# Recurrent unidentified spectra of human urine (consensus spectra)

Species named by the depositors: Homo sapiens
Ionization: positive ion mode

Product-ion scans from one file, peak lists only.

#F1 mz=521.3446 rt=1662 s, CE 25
<mzs>90.9740 282.9036 300.9141 350.8908 521.3449</mzs>
<intensities>7 8 5 12 999</intensities>

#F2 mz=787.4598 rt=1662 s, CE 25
<mzs>89.0555 133.0820 177.1082 184.0696 283.2599 311.2914 312.2948 787.4577</mzs>
<intensities>27 22 6 22 7 67 15 999</intensities>

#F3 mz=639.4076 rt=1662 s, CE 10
<mzs>638.4826 639.4073 639.4925</mzs>
<intensities>9 999 14</intensities>

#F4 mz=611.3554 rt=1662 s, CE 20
<mzs>239.0926 240.0932 299.0600 300.0607 311.2926 355.0681 356.0687 357.0654 611.3549</mzs>
<intensities>14 5 8 7 8 44 52 17 999</intensities>

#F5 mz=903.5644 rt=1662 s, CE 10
<mzs>902.5135 903.5659</mzs>
<intensities>27 999</intensities>

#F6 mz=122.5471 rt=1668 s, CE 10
<mzs>56.9646 61.0071</mzs>
<intensities>353 999</intensities>

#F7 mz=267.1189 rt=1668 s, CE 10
<mzs>168.0509 184.0283 185.0312 186.0612 202.8956 203.0423 220.9060 225.9112 243.9217 267.1189</mzs>
<intensities>41 47 42 148 69 59 185 178 213 999</intensities>

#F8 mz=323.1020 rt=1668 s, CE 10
<mzs>259.8421 277.0964 277.8514 278.0997 282.8592 282.9057 300.8694 300.9163 323.1021</mzs>
<intensities>73 895 79 246 646 999 615 322 208</intensities>

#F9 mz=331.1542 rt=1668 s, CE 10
<mzs>92.0481 248.8631 265.7040 266.8742 289.8896 289.9280 307.9402 308.9375 319.3902 331.1539</mzs>
<intensities>27 45 27 125 105 52 72 33 27 999</intensities>

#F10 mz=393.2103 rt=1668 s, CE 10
<mzs>370.8323 393.2101</mzs>
<intensities>6 999</intensities>

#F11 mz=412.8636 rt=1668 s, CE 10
<mzs>282.9056 300.9161 331.1211 349.1332 367.1439 372.1490 380.7232 389.8128 390.1600 412.8636</mzs>
<intensities>972 358 206 868 312 611 440 226 256 999</intensities>

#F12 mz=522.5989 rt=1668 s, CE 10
<mzs>58.9062 60.0265 86.9765 240.2663 255.2377 431.4811 499.8054 522.5982</mzs>
<intensities>14 29 24 24 16 28 24 999</intensities>

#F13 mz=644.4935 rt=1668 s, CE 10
<mzs>87.0406 133.0827 175.0935 177.1091 459.2785 603.1915 621.2027 627.4665 639.2120 644.4928</mzs>
<intensities>8 9 9 8 112 27 19 33 9 999</intensities>

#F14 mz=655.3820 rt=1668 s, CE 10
<mzs>654.4241 654.4777 654.5535 654.6139 655.3812 655.4842 655.5594 655.6181</mzs>
<intensities>19 33 17 175 999 190 6 103</intensities>

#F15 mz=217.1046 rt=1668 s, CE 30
<mzs>74.9301 80.9471 84.9590 92.9489 98.9859 116.9966 135.9261 152.9384 153.9365 217.1046</mzs>
<intensities>12 12 12 27 15 12 11 16 18 999</intensities>

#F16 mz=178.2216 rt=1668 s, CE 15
<mzs>113.9636 136.9252 137.9230 137.9640 154.9357 155.9335 155.9748 167.9139 172.9463</mzs>
<intensities>52 323 134 69 999 255 105 72 101</intensities>

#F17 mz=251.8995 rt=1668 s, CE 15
<mzs>181.9993 189.0437 197.8871 207.0541 207.8716 208.0146 225.8822 228.9458 229.0017 229.0748</mzs>
<intensities>247 388 414 363 787 545 298 999 468 470</intensities>

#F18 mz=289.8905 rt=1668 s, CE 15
<mzs>168.1023 232.9288 238.8802 248.8642 266.8745 266.9202 266.9998 267.0593 284.8851 289.8909</mzs>
<intensities>369 73 60 74 580 69 202 999 438 97</intensities>

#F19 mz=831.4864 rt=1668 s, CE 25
<mzs>149.0437 184.0725 221.0836 239.0940 281.0500 283.0180 299.0611 311.2936 355.0692 831.4857</mzs>
<intensities>102 125 166 135 107 157 265 280 570 999</intensities>

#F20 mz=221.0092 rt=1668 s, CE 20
<mzs>80.9478 89.0597 90.9767 91.9592 133.0856 175.0629 194.0611 197.2156</mzs>
<intensities>70 228 999 43 91 51 44 51</intensities>

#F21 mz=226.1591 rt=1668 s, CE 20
<mzs>99.9693 117.9799 139.9880 140.9958 143.9592 161.9697 184.9857 185.0317 203.0424 226.1591</mzs>
<intensities>201 985 163 271 521 999 223 259 329 903</intensities>

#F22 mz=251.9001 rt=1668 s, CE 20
<mzs>155.9751 163.9881 169.8923 179.8770 181.9986 197.8871 207.8721 208.0144 220.9033 225.8823</mzs>
<intensities>222 318 180 208 449 741 412 999 192 198</intensities>

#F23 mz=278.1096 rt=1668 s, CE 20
<mzs>56.0227 75.9648 145.1502 178.2293 187.8661 233.0703 234.0737 278.1091</mzs>
<intensities>25 31 21 69 21 74 52 999</intensities>

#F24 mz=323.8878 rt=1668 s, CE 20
<mzs>139.0517 233.0705 259.8431 277.0964 277.8538 278.0997 282.8594 300.8696</mzs>
<intensities>72 122 497 999 639 364 171 230</intensities>

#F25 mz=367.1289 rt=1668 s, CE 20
<mzs>321.1227</mzs>
<intensities>999</intensities>

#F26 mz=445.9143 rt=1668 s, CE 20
<mzs>228.9982 229.9968 377.9268</mzs>
<intensities>999 48 348</intensities>

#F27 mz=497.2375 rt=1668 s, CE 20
<mzs>139.8225 283.1747 316.1545 343.8410 344.8387 365.8811 366.8800 456.2723 474.2818 497.2369</mzs>
<intensities>15 23 17 21 16 17 27 109 20 999</intensities>

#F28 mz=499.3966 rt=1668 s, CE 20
<mzs>115.9765 178.2138 283.0592 350.8918 409.9283 423.9615 453.5464 499.3967</mzs>
<intensities>10 20 15 20 18 16 14 999</intensities>

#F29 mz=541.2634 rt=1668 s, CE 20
<mzs>63.9898 89.0600 102.1222 133.0861 146.0394 146.8806 198.2088 411.9941 435.4089 541.2631</mzs>
<intensities>42 43 41 47 40 40 42 37 38 999</intensities>

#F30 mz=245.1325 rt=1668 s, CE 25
<mzs>117.0849 173.0133 178.0226 181.0968 184.8887 196.0293 207.0159 209.0114 227.1219 245.1334</mzs>
<intensities>104 131 50 48 71 135 103 116 269 999</intensities>

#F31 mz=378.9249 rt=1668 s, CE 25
<mzs>80.9478 90.9769 203.9804 228.9983 229.9958 230.9935 271.0226 309.9774 332.9931</mzs>
<intensities>66 137 85 390 999 379 95 266 179</intensities>

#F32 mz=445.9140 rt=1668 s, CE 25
<mzs>90.9768 228.9983 229.9950 377.9266</mzs>
<intensities>63 999 72 124</intensities>

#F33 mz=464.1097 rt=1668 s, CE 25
<mzs>174.9908 206.0352 242.0718 244.0875 262.0981 288.0774 306.0879 402.1112 441.1265 459.1374</mzs>
<intensities>92 86 79 457 89 999 273 88 407 213</intensities>

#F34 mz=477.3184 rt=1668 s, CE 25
<mzs>80.9455 89.0575 133.0839 232.9266 278.8923 340.8624 350.8918 477.3185</mzs>
<intensities>12 11 10 6 5 9 8 999</intensities>

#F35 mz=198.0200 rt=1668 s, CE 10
<mzs>115.9642 156.9928 175.0039 193.0144 198.0198</mzs>
<intensities>57 70 999 86 881</intensities>

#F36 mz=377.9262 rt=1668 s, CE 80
<mzs>56.9649 84.9598 88.9522 102.9704 116.9855 120.9805 125.9861 150.9387 176.9374 177.9076</mzs>
<intensities>317 999 58 269 53 129 70 51 74 57</intensities>

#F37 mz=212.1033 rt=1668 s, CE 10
<mzs>129.9791 147.9897 170.9727 171.0087 188.9133 189.0045 194.0926 195.1231 206.9116 212.1030</mzs>
<intensities>29 20 21 43 18 34 23 69 25 999</intensities>

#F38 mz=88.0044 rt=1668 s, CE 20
<mzs>70.0653 72.9982 74.0960 75.9315 85.0069</mzs>
<intensities>999 131 51 73 98</intensities>

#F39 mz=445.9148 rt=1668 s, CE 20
<mzs>228.9982 229.9971 377.9264</mzs>
<intensities>999 52 444</intensities>

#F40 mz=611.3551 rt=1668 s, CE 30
<mzs>91.0542 239.0924 285.0077 299.0596 300.0607 311.2926 355.0681 356.0686 357.0667 611.3554</mzs>
<intensities>15 18 13 13 9 9 31 37 12 999</intensities>

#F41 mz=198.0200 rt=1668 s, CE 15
<mzs>115.9642 156.9931 175.0039 193.0145 198.0198</mzs>
<intensities>45 59 999 91 351</intensities>

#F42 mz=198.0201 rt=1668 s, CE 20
<mzs>98.0602 115.9643 126.9829 156.9928 175.0039 193.0145 198.0199</mzs>
<intensities>41 45 44 48 999 151 334</intensities>

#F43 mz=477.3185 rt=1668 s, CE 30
<mzs>80.9454 89.0574 90.9743 133.0837 220.9327 232.9267 250.9375 477.3185</mzs>
<intensities>17 12 9 8 5 10 8 999</intensities>

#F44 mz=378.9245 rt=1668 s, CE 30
<mzs>90.9767 203.9803 228.9979 229.9955 230.9933 265.9507 283.9612 291.9663 309.9769 332.9926</mzs>
<intensities>137 173 291 999 328 95 72 719 495 115</intensities>

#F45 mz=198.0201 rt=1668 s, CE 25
<mzs>98.0602 100.9672 115.9642 126.9828 156.9935 175.0039 193.0145 198.0199</mzs>
<intensities>121 52 45 100 58 999 68 150</intensities>

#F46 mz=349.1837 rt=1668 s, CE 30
<mzs>349.1836</mzs>
<intensities>999</intensities>

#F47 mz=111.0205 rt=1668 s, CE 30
<mzs>56.9651 68.0079 78.9993 88.0046 91.0063 97.0099 98.9618 100.0115 111.0207</mzs>
<intensities>54 59 90 999 40 82 86 126 46</intensities>

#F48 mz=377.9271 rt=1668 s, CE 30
<mzs>90.9768 198.9875 202.9826 228.9982 229.9955 290.9685 308.9788</mzs>
<intensities>65 71 81 999 127 123 80</intensities>

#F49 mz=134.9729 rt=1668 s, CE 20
<mzs>81.9955 91.0009 92.9668 93.9018 100.0062 103.0105 111.9123 114.0168 121.9571 129.9229</mzs>
<intensities>53 999 40 370 507 50 128 172 276 118</intensities>

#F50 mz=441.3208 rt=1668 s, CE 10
<mzs>133.0841 291.2309 315.1793 316.1828 418.9948 441.3208</mzs>
<intensities>72 30 695 67 36 999</intensities>

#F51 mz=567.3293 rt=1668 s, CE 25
<mzs>89.0583 90.9751 133.0845 226.9505 282.9042 311.2938 350.8915 567.3294</mzs>
<intensities>13 7 13 8 7 16 16 999</intensities>

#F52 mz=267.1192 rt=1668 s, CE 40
<mzs>84.9599 158.0664 168.0506 176.0769 181.0823 186.0612 192.9112 209.0772 210.9216 220.9059</mzs>
<intensities>229 999 137 203 134 782 317 115 120 122</intensities>

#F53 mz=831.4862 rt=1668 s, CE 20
<mzs>89.0586 133.0849 184.0723 221.0836 239.0941 283.0179 299.0609 311.2937 355.0692 831.4858</mzs>
<intensities>91 99 144 136 117 93 194 251 659 999</intensities>

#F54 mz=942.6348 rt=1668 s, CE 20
<mzs>71.0804 85.0961 87.0390 89.0546 131.0654 133.0810 175.0919 177.1075 247.2014 291.2279</mzs>
<intensities>151 112 414 831 238 999 197 450 128 373</intensities>

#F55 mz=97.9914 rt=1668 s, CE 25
<mzs>56.9647 97.9914</mzs>
<intensities>999 53</intensities>

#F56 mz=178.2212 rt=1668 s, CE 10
<mzs>113.9638 136.9252 137.9229 137.9642 153.9366 154.9357 155.9334 155.9749 167.9139 172.9460</mzs>
<intensities>44 426 152 125 51 999 228 195 125 57</intensities>

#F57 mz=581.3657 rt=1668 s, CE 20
<mzs>89.0568 121.0620 133.0832 165.0884 581.3662</mzs>
<intensities>12 8 10 6 999</intensities>

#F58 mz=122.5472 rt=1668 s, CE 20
<mzs>56.9646 61.0072 61.5088</mzs>
<intensities>394 999 44</intensities>

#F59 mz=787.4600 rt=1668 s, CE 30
<mzs>71.0810 87.0394 89.0554 133.0818 184.0695 283.2596 311.2913 312.2948 787.4572</mzs>
<intensities>7 6 31 18 19 8 82 18 999</intensities>

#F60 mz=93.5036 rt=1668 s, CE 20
<mzs>51.9402 62.0241 70.0042 71.0294 78.0372 79.0095 80.0347 82.0140 91.0009</mzs>
<intensities>43 79 47 999 58 98 201 41 129</intensities>

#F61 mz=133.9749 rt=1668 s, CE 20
<mzs>90.0010 91.0008 92.9668 97.0089 99.0063 100.0061 102.0106 113.0171 119.9574 121.9570</mzs>
<intensities>999 215 63 54 450 101 61 180 303 55</intensities>

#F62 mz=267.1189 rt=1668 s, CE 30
<mzs>84.9598 158.0663 168.0506 176.0768 186.0611 192.9112 202.8956 204.0717 209.0773 220.9061</mzs>
<intensities>67 219 129 50 999 87 92 68 144 230</intensities>

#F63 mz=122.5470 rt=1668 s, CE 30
<mzs>56.9645 61.0070 61.5086</mzs>
<intensities>548 999 45</intensities>

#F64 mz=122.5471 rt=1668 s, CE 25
<mzs>56.9646 61.0071 61.5087</mzs>
<intensities>340 999 45</intensities>

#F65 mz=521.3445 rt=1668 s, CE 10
<mzs>480.8499 498.8609 521.3450</mzs>
<intensities>105 14 999</intensities>

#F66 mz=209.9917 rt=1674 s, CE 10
<mzs>117.9596 124.9687 166.0016 167.9862 168.9586 168.9902 186.9691 186.9946 187.0624 209.9917</mzs>
<intensities>74 63 999 74 524 134 268 143 110 892</intensities>

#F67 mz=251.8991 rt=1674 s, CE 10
<mzs>207.0541 207.8714 208.0138 228.9455 229.0386 229.0748 237.9527 240.9520 246.9000 249.9574</mzs>
<intensities>230 297 209 730 193 232 246 259 218 999</intensities>

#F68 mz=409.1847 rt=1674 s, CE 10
<mzs>232.9293 344.7989 362.8096 367.7897 367.8840 367.9397 385.8072 385.8516 386.8035 409.1839</mzs>
<intensities>26 36 25 23 34 27 54 22 51 999</intensities>

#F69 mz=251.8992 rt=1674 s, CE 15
<mzs>137.9641 155.9745 189.0440 197.8874 207.0543 207.8716 208.0146 218.7525 228.9455 229.0747</mzs>
<intensities>269 258 429 222 572 317 481 184 999 325</intensities>

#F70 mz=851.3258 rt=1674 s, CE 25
<mzs>269.1071 287.1173 329.1283 385.1176 427.1286 445.1391 463.1499 499.2595</mzs>
<intensities>97 225 72 61 270 999 139 110</intensities>

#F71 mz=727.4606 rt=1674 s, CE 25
<mzs>89.0589 133.0851 184.0725 214.9170 232.9272 299.0613 344.8748 359.2190 448.8340 727.4600</mzs>
<intensities>21 19 25 16 35 16 21 21 36 999</intensities>

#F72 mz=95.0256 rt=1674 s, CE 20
<mzs>56.9650 69.0099 71.0293 72.0281 82.0176 83.0376 91.0230</mzs>
<intensities>999 75 150 284 58 81 93</intensities>

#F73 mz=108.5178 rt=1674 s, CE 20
<mzs>51.9402 67.9352 85.0071 85.9456 86.0067 92.0148 92.9667 94.0124 95.0119 103.9563</mzs>
<intensities>103 665 999 68 599 74 78 127 67 73</intensities>

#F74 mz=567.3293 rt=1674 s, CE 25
<mzs>57.0692 89.0591 184.0725 214.9171 232.9276 343.1938 344.8754 354.8593 362.8857 567.3293</mzs>
<intensities>11 13 18 33 50 17 37 14 33 999</intensities>

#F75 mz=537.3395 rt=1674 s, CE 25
<mzs>89.0570 121.0623 122.0656 133.0835 165.0887 232.9265 299.0602 300.0607 467.8391 537.3400</mzs>
<intensities>21 19 7 11 7 8 12 10 7 999</intensities>

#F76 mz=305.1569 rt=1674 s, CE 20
<mzs>202.8957 220.9063 225.8567 225.9119 243.8665 243.9223 256.8792 261.8763 284.8732 284.8938</mzs>
<intensities>258 446 118 153 521 245 280 999 252 155</intensities>

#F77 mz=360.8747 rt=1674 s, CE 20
<mzs>171.9178 189.9279 230.9934 232.9280 272.9958 291.0070 292.9687 319.8480 319.9128 337.9228</mzs>
<intensities>191 69 999 83 143 132 68 71 64 79</intensities>

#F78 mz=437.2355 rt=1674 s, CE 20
<mzs>186.9229 195.1866 214.9179 220.9343 232.9285 288.9220 307.8561 314.7203 423.1104 437.2358</mzs>
<intensities>25 24 22 66 51 76 23 25 23 999</intensities>

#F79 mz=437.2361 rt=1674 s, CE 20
<mzs>50.9499 214.9179 220.9347 232.9285 250.9387 255.9449 288.9223 335.8347 372.8339 437.2361</mzs>
<intensities>9 35 40 70 26 12 34 10 10 999</intensities>

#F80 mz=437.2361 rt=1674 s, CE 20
<mzs>125.1052 192.9681 214.9172 220.9344 232.9285 250.9391 282.9036 288.9223 340.1257 437.2362</mzs>
<intensities>15 17 31 39 71 28 17 44 15 999</intensities>

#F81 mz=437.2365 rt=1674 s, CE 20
<mzs>204.9332 218.9317 232.9283 265.8769 288.9227 326.8288 372.8207 383.8026 397.9925 437.2365</mzs>
<intensities>22 18 22 19 32 18 25 22 17 999</intensities>

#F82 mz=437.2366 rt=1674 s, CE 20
<mzs>137.8950 214.9176 220.9353 232.9285 250.9384 288.9225 372.8304 390.8436 394.3013 437.2361</mzs>
<intensities>27 97 60 172 49 64 27 33 27 999</intensities>

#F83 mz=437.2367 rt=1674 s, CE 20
<mzs>60.0918 69.9095 100.0610 117.0627 203.9828 220.9350 232.9284 255.1817 288.9207 437.2366</mzs>
<intensities>13 12 13 12 15 13 29 12 14 999</intensities>

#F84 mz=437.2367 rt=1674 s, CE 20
<mzs>133.0861 214.9171 232.9285 250.9391 354.8119 386.8916 390.8340 409.9846 414.1270 437.2365</mzs>
<intensities>12 12 18 11 13 12 15 12 12 999</intensities>

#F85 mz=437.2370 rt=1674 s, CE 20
<mzs>57.0700 117.9709 178.2257 214.9180 232.9285 235.2843 251.1595 270.9074 288.9215 437.2365</mzs>
<intensities>9 8 24 15 27 9 9 9 12 999</intensities>

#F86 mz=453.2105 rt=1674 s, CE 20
<mzs>232.9287 251.8994 282.9058 300.9159 363.7900 381.8016 404.8175 408.7891 426.7979 453.2108</mzs>
<intensities>31 44 52 24 72 45 21 59 26 999</intensities>

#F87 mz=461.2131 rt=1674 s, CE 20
<mzs>214.9180 232.9282 250.9386 379.1608 397.1724 415.0718 415.1829 433.1933 438.1992 456.2084</mzs>
<intensities>174 263 101 115 220 98 999 652 165 122</intensities>

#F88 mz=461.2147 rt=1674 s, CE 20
<mzs>214.9179 232.9285 247.9034 248.9005 349.8561 397.1730 415.1830 433.1935 438.1991 456.2097</mzs>
<intensities>169 294 108 144 108 216 999 772 181 163</intensities>

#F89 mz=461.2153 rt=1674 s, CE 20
<mzs>214.9177 232.9281 248.9006 250.9386 397.1715 415.0714 415.1829 433.1930 438.1988 456.2100</mzs>
<intensities>261 299 144 133 218 158 999 727 162 147</intensities>

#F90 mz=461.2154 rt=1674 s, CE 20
<mzs>214.9178 232.9283 247.9034 248.9000 251.8984 396.8335 397.1724 415.1829 433.1933 438.1983</mzs>
<intensities>246 486 204 245 187 166 249 999 716 194</intensities>

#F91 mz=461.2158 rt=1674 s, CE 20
<mzs>232.9281 247.9041 379.1651 397.1729 415.0751 415.1834 420.1906 433.1939 438.2000 456.2119</mzs>
<intensities>121 72 130 300 110 999 73 643 243 137</intensities>

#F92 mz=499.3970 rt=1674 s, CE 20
<mzs>90.9765 232.9286 282.9048 326.8271 327.8259 344.8372 345.8345 350.8925 368.8268 499.3971</mzs>
<intensities>51 48 112 83 34 85 35 168 50 999</intensities>

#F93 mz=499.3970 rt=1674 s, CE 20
<mzs>73.9056 133.9760 153.0406 187.8138 229.9308 241.9434 282.9058 350.8926 374.3939 499.3969</mzs>
<intensities>39 37 38 46 37 39 103 255 37 999</intensities>

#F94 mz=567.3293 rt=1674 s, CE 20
<mzs>133.0851 184.0727 214.9168 232.9273 344.8748 362.8850 524.2088 567.3288</mzs>
<intensities>12 10 23 23 28 25 18 999</intensities>

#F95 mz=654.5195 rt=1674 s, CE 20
<mzs>89.0597 133.0857 177.1119 311.2946</mzs>
<intensities>47 92 57 999</intensities>

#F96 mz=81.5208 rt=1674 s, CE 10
<mzs>56.9650 61.0075 70.0128 79.0181</mzs>
<intensities>710 115 765 999</intensities>

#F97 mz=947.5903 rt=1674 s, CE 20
<mzs>90.9713 133.0808 320.9620 587.2244 607.1927 608.1979 661.2609 681.2312 785.4387 947.5904</mzs>
<intensities>24 22 56 136 186 22 57 27 39 999</intensities>

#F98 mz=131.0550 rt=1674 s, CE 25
<mzs>56.9651 74.9757 78.9993 88.0044 88.0273 90.0286 99.0339 100.0761 115.9646</mzs>
<intensities>122 45 51 134 139 755 999 220 136</intensities>

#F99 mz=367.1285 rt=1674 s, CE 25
<mzs>84.9597 214.9173 233.0701 253.8858 277.0965 297.8758 315.8855 321.1227 325.8700 343.8810</mzs>
<intensities>45 44 156 71 219 46 47 999 118 83</intensities>

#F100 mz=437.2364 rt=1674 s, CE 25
<mzs>84.9597 214.9181 220.9346 232.9290 250.9389 255.9445 372.8139 391.7653 432.8137 437.2367</mzs>
<intensities>28 142 55 225 69 48 27 35 23 999</intensities>

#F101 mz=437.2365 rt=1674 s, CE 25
<mzs>90.9770 178.2258 214.9183 220.9339 232.9288 250.9393 255.9442 391.7652 409.1197 437.2363</mzs>
<intensities>18 19 80 20 94 30 16 41 16 999</intensities>

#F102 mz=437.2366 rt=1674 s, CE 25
<mzs>150.0879 178.2275 214.9180 220.9341 232.9288 238.8152 250.9393 255.9451 391.7640 437.2365</mzs>
<intensities>23 49 104 49 152 23 53 32 75 999</intensities>

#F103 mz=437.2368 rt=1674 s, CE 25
<mzs>90.9767 178.2263 186.9229 204.9339 214.9180 220.9347 232.9285 250.9393 288.9222 437.2365</mzs>
<intensities>54 34 36 55 95 36 161 53 48 999</intensities>

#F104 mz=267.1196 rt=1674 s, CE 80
<mzs>56.9650 84.9599 100.0759 102.9706 120.9808 123.0532 158.0664 176.0771 181.0824 192.9113</mzs>
<intensities>999 323 135 82 40 143 361 82 53 72</intensities>

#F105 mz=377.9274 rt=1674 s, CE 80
<mzs>56.9649 84.9599 88.9526 102.9705 120.9810 125.9866 130.9327 158.9275 176.9383 206.9112</mzs>
<intensities>221 999 50 170 87 73 59 62 44 51</intensities>

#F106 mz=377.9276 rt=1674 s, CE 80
<mzs>56.9649 84.9599 88.9526 98.9752 102.9705 120.9807 125.9860 132.9283 178.9157 188.9006</mzs>
<intensities>271 999 65 41 247 76 88 56 69 52</intensities>

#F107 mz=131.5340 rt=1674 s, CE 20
<mzs>78.9993 88.0046 95.0125 97.0100 100.0142 111.0207 115.9646</mzs>
<intensities>76 999 48 126 59 201 405</intensities>

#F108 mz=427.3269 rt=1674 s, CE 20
<mzs>184.0732 214.9174 232.9278 271.1535 344.8753 362.8859 380.8969 385.9019 418.3213 427.3275</mzs>
<intensities>57 253 241 64 767 733 149 154 92 999</intensities>

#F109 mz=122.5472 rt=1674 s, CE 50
<mzs>56.9646 61.0072 70.0125</mzs>
<intensities>999 158 76</intensities>

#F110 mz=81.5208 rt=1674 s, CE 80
<mzs>56.9650 67.0417</mzs>
<intensities>999 73</intensities>

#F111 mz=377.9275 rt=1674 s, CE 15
<mzs>228.9982 229.9967 290.9688 308.9795 331.9957 336.9512 336.9743 377.9259</mzs>
<intensities>999 73 677 348 98 66 202 142</intensities>

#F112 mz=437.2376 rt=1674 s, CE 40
<mzs>84.9600 90.9767 176.9383 186.9227 204.9334 214.9177 232.9284 250.9386 276.8640 437.2362</mzs>
<intensities>157 77 73 67 133 136 270 129 77 999</intensities>

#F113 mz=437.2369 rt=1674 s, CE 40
<mzs>84.9600 90.9766 100.0867 204.9334 214.9181 232.9281 276.8645 294.8740 347.7757 437.2367</mzs>
<intensities>104 61 28 33 90 124 53 26 30 999</intensities>

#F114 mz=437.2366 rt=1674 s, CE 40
<mzs>84.9599 90.9767 158.9282 186.9233 204.9336 214.9179 232.9283 255.9440 276.8635 437.2362</mzs>
<intensities>110 139 60 64 72 148 286 66 69 999</intensities>

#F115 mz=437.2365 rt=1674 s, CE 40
<mzs>84.9598 90.9767 186.9231 204.9331 214.9179 232.9287 250.9391 255.9443 276.8638 437.2366</mzs>
<intensities>82 71 43 69 135 223 57 37 99 999</intensities>

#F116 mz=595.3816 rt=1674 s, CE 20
<mzs>184.0726 232.9275 595.3813</mzs>
<intensities>11 6 999</intensities>

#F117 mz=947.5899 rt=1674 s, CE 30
<mzs>90.9714 286.9858 302.9508 320.9618 338.9725 343.9778 587.2238 607.1928 785.4387 947.5904</mzs>
<intensities>38 65 123 562 52 74 53 92 70 999</intensities>

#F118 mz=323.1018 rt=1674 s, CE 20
<mzs>233.0703 277.0965 277.8537</mzs>
<intensities>64 999 42</intensities>
